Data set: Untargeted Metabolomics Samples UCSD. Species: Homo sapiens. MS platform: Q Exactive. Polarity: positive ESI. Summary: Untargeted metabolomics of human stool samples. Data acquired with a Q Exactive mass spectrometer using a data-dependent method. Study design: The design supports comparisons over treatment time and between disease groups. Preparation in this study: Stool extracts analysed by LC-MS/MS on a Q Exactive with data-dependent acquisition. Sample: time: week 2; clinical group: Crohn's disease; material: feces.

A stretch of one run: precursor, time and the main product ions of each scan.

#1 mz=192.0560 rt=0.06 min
151.029 100
169.040 53
153.027 16
149.014 12
179.036 10
171.038 10
167.024 9
107.960 7
87.092 5
152.033 4
192.056 4

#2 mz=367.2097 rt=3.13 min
367.209 100
350.316 5
123.081 3
84.081 3
95.086 3
70.065 3
99.044 3
151.076 3
81.070 3
303.033 2
93.070 2
137.060 2
97.065 2
87.044 2
249.148 2
162.207 2
81.005 2

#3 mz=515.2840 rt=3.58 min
515.284 100
126.022 15
107.086 9
425.253 7
505.223 7
95.086 7
295.923 6
147.118 6
113.026 6
308.318 6
86.097 6
145.101 6
124.040 6
367.348 6
81.070 6
135.922 5
70.065 5
133.101 5

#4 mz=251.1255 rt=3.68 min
251.126 100
91.892 11
120.081 7
135.081 6
107.086 6
59.050 6
244.890 6
170.900 5
95.086 5
82.999 5
55.906 5
97.997 4

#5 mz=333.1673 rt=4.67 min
333.167 100
95.086 5
86.097 5
279.232 5
81.070 4
109.101 3
97.065 2
101.060 2
107.086 2
212.833 2
129.865 2
292.123 2
99.081 2
77.036 1
69.070 1

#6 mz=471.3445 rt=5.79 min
471.345 100
95.086 14
81.070 12
165.091 10
119.086 9
83.086 8
274.250 8
107.086 7
121.101 7
69.070 7
275.904 7
88.076 7
89.060 7
149.133 7
200.953 7
90.977 7
67.054 7
207.176 6

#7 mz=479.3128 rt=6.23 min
479.314 100
327.193 17
165.091 17
343.223 16
329.248 14
81.070 12
345.238 12
87.044 11
445.331 10
95.086 10
57.070 9
71.086 8
223.170 8
91.892 8
131.086 7
105.070 7
177.127 7
109.102 7
